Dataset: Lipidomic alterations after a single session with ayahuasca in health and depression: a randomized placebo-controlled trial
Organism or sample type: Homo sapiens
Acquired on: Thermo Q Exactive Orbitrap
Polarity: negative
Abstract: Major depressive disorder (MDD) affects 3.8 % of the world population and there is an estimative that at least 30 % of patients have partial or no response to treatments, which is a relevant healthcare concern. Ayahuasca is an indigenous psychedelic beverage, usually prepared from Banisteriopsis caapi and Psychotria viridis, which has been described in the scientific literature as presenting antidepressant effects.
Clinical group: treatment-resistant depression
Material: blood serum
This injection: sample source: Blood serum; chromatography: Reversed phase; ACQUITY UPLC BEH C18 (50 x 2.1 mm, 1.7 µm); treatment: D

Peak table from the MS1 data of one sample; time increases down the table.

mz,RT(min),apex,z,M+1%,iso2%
136.8629,4.40,6.9e4,-,-,-
457.9981,4.41,8.3e4,-,-,-
538.3488,4.41,7.4e4,-,-,-
113.0608,4.42,1.0e5,-,-,-
189.0073,4.42,6.6e4,-,-,-
141.0112,4.43,2.9e5,-,-,-
406.9360,4.43,1.1e5,-,-,-
165.0408,4.43,9.1e4,-,-,-
389.0762,4.43,8.2e4,-,-,-
300.2624,4.43,6.7e4,-,-,-
173.0454,4.46,8.1e4,-,-,-
313.2385,4.46,8.0e4,-,-,-
376.9436,4.46,7.7e4,-,-,-
259.1187,4.46,7.2e4,-,-,-
298.1565,4.46,6.7e4,-,-,-
301.0777,4.47,6.9e4,-,-,-
215.1651,4.48,8.8e4,-,-,-
131.0614,4.48,8.0e4,-,-,-
141.0259,4.48,7.6e4,-,-,-
182.9886,4.48,7.2e4,-,-,-
248.0798,4.49,1.1e5,-,-,-
357.1916,4.49,9.6e4,-,-,-
127.0764,4.49,9.2e4,-,-,-
157.0355,4.49,7.2e4,-,-,-
418.9674,4.51,7.3e4,-,-,-
141.0629,4.52,1.1e5,-,-,-
299.1497,4.52,1.0e5,-,-,-
216.9201,4.52,1.0e5,-,-,-
414.8726,4.52,7.7e4,-,-,-
453.2880,4.52,6.7e4,-,-,-
300.0806,4.53,1.1e5,-,-,-
257.1029,4.54,8.1e4,-,-,-
211.9313,4.54,7.9e4,-,-,-
206.9803,4.54,7.2e4,-,-,-
209.0043,4.57,1.0e5,-,-,-
301.1655,4.57,7.8e4,-,-,-
378.9849,4.57,7.1e4,-,-,-
512.8382,4.58,8.6e4,-,-,-
333.1555,4.58,7.6e4,-,-,-
396.1461,4.59,9.3e4,-,-,-
572.8047,4.59,7.6e4,-,-,-
167.0712,4.59,7.0e4,-,-,-
141.0112,4.61,2.9e5,-,-,-
141.0611,4.61,1.3e5,-,-,-
227.0924,4.61,7.4e4,-,-,-
331.1763,4.62,7.7e4,-,-,-
197.1183,4.62,7.3e4,-,-,-
139.0070,4.63,9.0e4,-,-,-
410.1620,4.63,7.9e4,-,-,-
448.8457,4.63,7.4e4,-,-,-
223.0279,4.63,6.9e4,-,-,-
188.9718,4.63,6.8e4,-,-,-
361.1870,4.63,6.7e4,-,-,-
197.9631,4.64,2.2e5,-,-,-
146.9597,4.64,1.4e5,-,-,-
125.9000,4.64,1.1e5,-,-,-
229.1442,4.64,8.6e4,-,-,-
169.1233,4.64,6.7e4,-,-,-
478.2940,4.65,9.0e4,-,-,-
149.0607,4.65,8.9e4,-,-,-
189.9795,4.65,6.8e4,-,-,-
319.0338,4.65,6.7e4,-,-,-
375.1659,4.67,7.6e4,-,-,-
146.9719,4.68,1.5e5,-,-,-
375.2751,4.68,7.8e4,-,-,-
140.9735,4.69,1.2e5,-,-,-
216.9196,4.69,1.2e5,-,-,-
229.1079,4.69,6.7e4,-,-,-
146.9597,4.70,1.3e5,-,-,-
451.8751,4.70,8.5e4,-,-,-
381.0327,4.70,7.9e4,-,-,-
229.0445,4.70,6.6e4,-,-,-
141.0115,4.71,2.8e5,-,-,-
428.9146,4.71,7.6e4,-,-,-
231.9432,4.71,7.4e4,-,-,-
376.8914,4.73,8.7e4,-,-,-
431.2282,4.73,7.7e4,-,-,-
490.8731,4.73,7.1e4,-,-,-
597.2173,4.73,6.9e4,-,-,-
301.1658,4.74,6.8e4,-,-,-
307.2642,4.75,8.4e4,-,-,-
157.0505,4.78,9.7e4,-,-,-
389.1816,4.78,7.7e4,-,-,-
157.9941,4.78,7.0e4,-,-,-
113.0244,4.78,7.0e4,-,-,-
225.1132,4.79,7.1e4,-,-,-
413.2205,4.79,6.8e4,-,-,-
547.3114,4.80,7.4e4,-,-,-
418.9127,4.83,1.0e5,-,-,-
300.2627,4.83,8.4e4,-,-,-
137.0608,4.83,7.3e4,-,-,-
375.1660,4.83,7.2e4,-,-,-
146.9597,4.84,1.4e5,-,-,-
453.2892,4.84,8.9e4,-,-,-
347.8781,4.84,8.4e4,-,-,-
283.1550,4.84,7.8e4,-,-,-
211.0977,4.84,7.3e4,-,-,-
361.1867,4.84,7.1e4,-,-,-
147.9701,4.84,6.7e4,-,-,-
141.0114,4.85,2.9e5,-,-,-
116.0798,4.85,7.2e4,-,-,-
365.2666,4.86,8.9e4,-,-,-
223.7982,4.86,6.6e4,-,-,-
231.0872,4.89,7.0e4,-,-,-
475.2542,4.90,8.4e4,-,-,-
141.0262,4.90,7.3e4,-,-,-
371.1703,4.90,6.8e4,-,-,-
413.2200,4.91,6.7e4,-,-,-
257.1030,4.92,7.8e4,-,-,-
332.8840,4.92,7.6e4,-,-,-
494.8281,4.92,6.5e4,-,-,-
147.0134,4.94,7.6e4,-,-,-
131.0614,4.94,7.3e4,-,-,-
331.1765,4.96,8.8e4,-,-,-
259.1552,4.96,8.2e4,-,-,-
428.9147,4.96,6.8e4,-,-,-
146.9712,4.97,1.4e5,-,-,-
253.1443,4.97,7.5e4,-,-,-
111.0200,4.97,7.1e4,-,-,-
157.0356,4.97,6.8e4,-,-,-
285.1344,4.97,6.6e4,-,-,-
410.1623,4.99,7.5e4,-,-,-
146.9572,4.99,7.1e4,-,-,-
123.0564,4.99,7.1e4,-,-,-
616.3258,4.99,6.5e4,-,-,-
301.1655,5.00,9.9e4,-,-,-
163.0400,5.01,1.1e5,-,-,-
146.9597,5.02,1.4e5,-,-,-
230.0280,5.02,9.1e4,-,-,-
142.0120,5.02,8.9e4,-,-,-
303.1449,5.02,8.2e4,-,-,-
301.1291,5.02,6.7e4,-,-,-
389.0763,5.03,8.4e4,-,-,-
171.0663,5.03,7.0e4,-,-,-
403.1967,5.03,6.8e4,-,-,-
122.0328,5.05,9.3e4,-,-,-
389.1817,5.05,8.4e4,-,-,-
186.1579,5.05,6.7e4,-,-,-
285.2072,5.06,9.0e4,-,-,-
347.8781,5.06,7.0e4,-,-,-
141.0121,5.07,2.4e5,-,-,-
246.9941,5.07,9.7e4,-,-,-
127.0764,5.07,8.3e4,-,-,-
146.9603,5.08,1.4e5,-,-,-
183.0046,5.08,9.3e4,-,-,-
345.1554,5.08,7.3e4,-,-,-
343.1759,5.08,7.1e4,-,-,-
141.0114,5.10,2.8e5,-,-,-
219.9990,5.10,9.0e4,-,-,-
391.3053,5.10,7.2e4,-,-,-
149.0607,5.10,6.9e4,-,-,-
418.9128,5.10,6.9e4,-,-,-
285.1344,5.10,6.7e4,-,-,-
156.9514,5.10,6.7e4,-,-,-
578.3460,5.11,1.4e5,-,-,-
619.2998,5.11,6.8e4,-,-,-
136.8630,5.12,8.6e4,-,-,-
490.8728,5.12,7.7e4,-,-,-
141.0262,5.12,7.2e4,-,-,-
229.1442,5.12,7.0e4,-,-,-
227.0924,5.12,7.0e4,-,-,-
572.8038,5.13,6.9e4,-,-,-
188.9718,5.13,6.7e4,-,-,-
471.2617,5.13,6.5e4,-,-,-
146.9720,5.15,1.5e5,-,-,-
216.9156,5.15,1.1e5,-,-,-
494.8986,5.15,7.2e4,-,-,-
231.9431,5.15,6.9e4,-,-,-
331.1765,5.16,7.5e4,-,-,-
139.0070,5.17,7.3e4,-,-,-
602.3464,5.18,4.3e5,1,29,-
465.3418,5.18,1.3e5,-,-,-
431.2281,5.18,8.1e4,-,-,-
298.2467,5.18,7.3e4,-,-,-
396.1458,5.18,6.9e4,-,-,-
137.0608,5.18,6.9e4,-,-,-
254.9066,5.18,6.6e4,-,-,-
407.2652,5.20,1.1e5,-,-,-
378.9849,5.20,9.8e4,-,-,-
146.9183,5.20,6.9e4,-,-,-
410.1624,5.20,6.9e4,-,-,-
365.2461,5.21,2.4e5,1,29,-
375.2752,5.21,1.2e5,-,-,-
249.1496,5.21,9.6e4,-,-,-
173.0454,5.21,8.0e4,-,-,-
301.1656,5.21,7.2e4,-,-,-
453.2886,5.23,9.0e4,-,-,-
127.9964,5.23,7.0e4,-,-,-
185.0277,5.23,6.9e4,-,-,-
231.0872,5.23,6.8e4,-,-,-
123.0564,5.23,6.8e4,-,-,-
616.3257,5.24,7.8e4,-,-,-
183.0329,5.24,6.7e4,-,-,-
256.9580,5.24,6.6e4,-,-,-
624.2359,5.26,9.6e4,-,-,-
356.9766,5.26,7.5e4,-,-,-
345.1553,5.28,9.0e4,-,-,-
286.9509,5.28,8.5e4,-,-,-
213.0154,5.28,6.7e4,-,-,-
216.9848,5.29,7.1e4,-,-,-
327.2539,5.31,8.0e4,-,-,-
406.9361,5.31,7.9e4,-,-,-
171.0663,5.31,7.5e4,-,-,-
300.0807,5.32,1.0e5,-,-,-
213.1135,5.32,9.7e4,-,-,-
118.9182,5.32,6.6e4,-,-,-
261.1343,5.33,8.4e4,-,-,-
412.8739,5.33,7.9e4,-,-,-
225.1134,5.33,6.9e4,-,-,-
216.9175,5.34,1.4e5,-,-,-
140.9720,5.34,1.3e5,-,-,-
475.2545,5.34,6.5e4,-,-,-
209.0043,5.35,7.8e4,-,-,-
459.2600,5.35,6.6e4,-,-,-
189.9795,5.35,6.6e4,-,-,-
403.1973,5.35,6.5e4,-,-,-
125.9000,5.37,1.1e5,-,-,-
147.9701,5.37,6.7e4,-,-,-
253.1445,5.38,7.7e4,-,-,-
298.2466,5.39,8.5e4,-,-,-
251.1482,5.40,7.5e4,-,-,-
331.1763,5.40,7.3e4,-,-,-
337.2359,5.42,2.0e5,-,-,-
217.0871,5.42,1.5e5,-,-,-
344.9990,5.42,1.2e5,-,-,-
139.0070,5.42,9.6e4,-,-,-
129.0194,5.42,9.3e4,-,-,-
508.3568,5.42,7.2e4,-,-,-
211.9314,5.42,6.9e4,-,-,-
280.9741,5.43,3.2e5,-,-,-
366.9935,5.43,2.0e5,-,-,-
267.2329,5.43,1.4e5,-,-,-
141.0610,5.43,1.2e5,-,-,-
280.2363,5.43,1.1e5,-,-,-
319.0338,5.43,9.2e4,-,-,-
327.2539,5.43,8.9e4,-,-,-
193.0869,5.43,6.7e4,-,-,-
591.2796,5.44,3.5e5,-,-,-
513.3020,5.44,2.7e5,1,36,46
538.9984,5.44,2.2e5,-,-,-
340.2029,5.44,1.9e5,-,-,-
389.4951,5.44,1.9e5,-,-,-
531.2845,5.44,1.9e5,-,-,-
445.2573,5.44,1.5e5,-,-,-
327.1806,5.44,1.2e5,-,-,-
425.0537,5.44,9.8e4,-,-,-
259.1188,5.44,9.6e4,-,-,-
185.0276,5.44,9.3e4,-,-,-
159.9755,5.44,8.6e4,-,-,-
361.1866,5.44,8.3e4,-,-,-
372.2754,5.44,7.9e4,-,-,-
445.2430,5.44,7.5e4,-,-,-
497.3152,5.44,6.8e4,-,-,-
223.0279,5.44,6.6e4,-,-,-
390.3137,5.45,4.3e5,-,-,-
618.2985,5.45,4.2e5,1,48,20
392.2652,5.45,1.8e5,-,-,-
593.2773,5.45,1.5e5,-,-,-
431.0293,5.45,1.4e5,-,-,-
270.2521,5.45,1.2e5,-,-,-
100.9336,5.45,1.2e5,-,-,-
173.0455,5.45,1.1e5,-,-,-
369.3009,5.45,1.1e5,-,-,-
431.2284,5.45,1.1e5,-,-,-
241.1445,5.45,1.0e5,-,-,-
229.1443,5.45,9.3e4,-,-,-
300.2625,5.45,8.9e4,-,-,-
145.0869,5.45,8.6e4,-,-,-
639.2641,5.45,8.5e4,-,-,-
209.0043,5.45,8.4e4,-,-,-
440.2506,5.45,8.2e4,-,-,-
194.9400,5.45,7.4e4,-,-,-
413.2208,5.45,7.4e4,-,-,-
153.0921,5.45,7.0e4,-,-,-
252.9786,5.46,1.9e5,-,-,-
172.9618,5.46,9.8e4,-,-,-
510.3286,5.46,9.2e4,-,-,-
255.1238,5.46,8.7e4,-,-,-
418.9128,5.46,7.7e4,-,-,-
126.9871,5.46,7.4e4,-,-,-
283.1914,5.46,7.2e4,-,-,-
463.2917,5.46,6.7e4,-,-,-
141.0113,5.48,2.6e5,-,-,-
282.9711,5.48,1.9e5,-,-,-
134.8650,5.48,1.9e5,-,-,-
329.1605,5.48,1.1e5,-,-,-
187.1339,5.48,9.9e4,-,-,-
169.0169,5.48,9.4e4,-,-,-
343.1761,5.48,7.8e4,-,-,-
229.0446,5.48,6.8e4,-,-,-
496.3130,5.49,1.9e5,-,-,-
470.2606,5.49,1.4e5,-,-,-
116.9286,5.49,1.0e5,-,-,-
299.1497,5.49,9.5e4,-,-,-
428.9148,5.49,8.6e4,-,-,-
287.0443,5.50,6.5e4,-,-,-
332.8842,5.51,7.8e4,-,-,-
218.9632,5.51,7.3e4,-,-,-
248.0799,5.53,1.1e5,-,-,-
213.1134,5.53,9.7e4,-,-,-
146.9597,5.54,1.2e5,-,-,-
465.2725,5.54,1.2e5,-,-,-
216.9858,5.54,8.7e4,-,-,-
175.0976,5.54,8.0e4,-,-,-
147.0131,5.55,7.3e4,-,-,-
467.2861,5.56,2.5e5,-,-,-
146.9718,5.56,1.5e5,-,-,-
371.1709,5.56,7.0e4,-,-,-
206.9802,5.56,6.8e4,-,-,-
443.2426,5.56,6.8e4,-,-,-
359.2073,5.56,6.6e4,-,-,-
168.0302,5.57,7.3e4,-,-,-
141.0116,5.59,2.4e5,-,-,-
230.0279,5.59,9.4e4,-,-,-
131.0614,5.59,7.6e4,-,-,-
459.2600,5.59,7.0e4,-,-,-
660.3487,5.60,1.0e5,-,-,-
298.2469,5.60,7.6e4,-,-,-
182.9887,5.60,7.3e4,-,-,-
358.9512,5.60,7.3e4,-,-,-
185.0277,5.60,6.7e4,-,-,-
217.0171,5.61,1.4e5,-,-,-
172.1060,5.61,6.8e4,-,-,-
157.9941,5.61,6.7e4,-,-,-
345.1554,5.62,7.7e4,-,-,-
188.8976,5.64,2.3e5,-,-,-
257.2395,5.64,1.0e5,-,-,-
140.9862,5.64,8.8e4,-,-,-
352.9485,5.64,7.7e4,-,-,-
116.0798,5.64,7.2e4,-,-,-
396.1459,5.64,6.6e4,-,-,-
146.9719,5.65,1.5e5,-,-,-
136.8630,5.65,9.7e4,-,-,-
412.9503,5.65,9.6e4,-,-,-
183.0046,5.65,8.4e4,-,-,-
331.1763,5.65,8.0e4,-,-,-
465.3420,5.66,1.6e5,-,-,-
357.1919,5.66,1.1e5,-,-,-
149.0094,5.66,6.9e4,-,-,-
146.9597,5.67,1.2e5,-,-,-
127.0764,5.67,9.8e4,-,-,-
171.0663,5.67,6.9e4,-,-,-
255.1238,5.68,8.4e4,-,-,-
234.9287,5.68,8.0e4,-,-,-
111.0200,5.68,7.7e4,-,-,-
142.0121,5.68,6.7e4,-,-,-
415.2335,5.70,1.0e5,-,-,-
147.9702,5.70,7.6e4,-,-,-
117.0557,5.70,7.5e4,-,-,-
213.1133,5.70,7.1e4,-,-,-
336.8938,5.71,9.2e4,-,-,-
255.9605,5.71,7.9e4,-,-,-
283.1915,5.71,7.9e4,-,-,-
619.3005,5.71,7.2e4,-,-,-
334.9928,5.71,7.1e4,-,-,-
188.9718,5.71,7.1e4,-,-,-
189.0073,5.71,6.6e4,-,-,-
285.2073,5.71,6.5e4,-,-,-
424.8562,5.72,7.8e4,-,-,-
189.9795,5.72,7.4e4,-,-,-
197.9631,5.73,2.0e5,-,-,-
183.0330,5.73,8.2e4,-,-,-
508.3562,5.75,8.4e4,-,-,-
161.0456,5.75,7.8e4,-,-,-
259.1552,5.75,7.7e4,-,-,-
389.1816,5.75,7.0e4,-,-,-
371.8682,5.76,1.3e5,-,-,-
125.9001,5.76,1.0e5,-,-,-
522.2388,5.76,6.7e4,-,-,-
433.2081,5.77,7.0e4,-,-,-
116.9285,5.78,8.0e4,-,-,-
215.1651,5.78,6.7e4,-,-,-
365.2668,5.79,3.6e5,1,34,-
364.9280,5.79,1.2e5,-,-,-
269.0131,5.79,1.0e5,-,-,-
375.1660,5.79,7.6e4,-,-,-
371.1704,5.79,6.9e4,-,-,-
141.0115,5.81,2.5e5,-,-,-
217.0208,5.81,8.4e4,-,-,-
403.1971,5.81,7.3e4,-,-,-
113.0245,5.81,6.8e4,-,-,-
568.9475,5.82,9.7e4,-,-,-
591.2793,5.82,7.2e4,-,-,-
157.9941,5.83,9.3e4,-,-,-
249.1497,5.83,8.1e4,-,-,-
175.0975,5.83,8.0e4,-,-,-
140.9721,5.84,1.2e5,-,-,-
217.1081,5.84,8.4e4,-,-,-
412.8738,5.84,8.3e4,-,-,-
415.1971,5.84,7.8e4,-,-,-
253.1445,5.84,6.5e4,-,-,-
345.1554,5.86,7.7e4,-,-,-
479.3226,5.86,6.8e4,-,-,-
255.9604,5.87,7.2e4,-,-,-
147.9701,5.87,7.1e4,-,-,-
379.0035,5.87,6.7e4,-,-,-
361.0119,5.88,1.1e5,-,-,-
369.3010,5.88,1.0e5,-,-,-
168.0301,5.88,8.9e4,-,-,-
165.0408,5.88,8.0e4,-,-,-
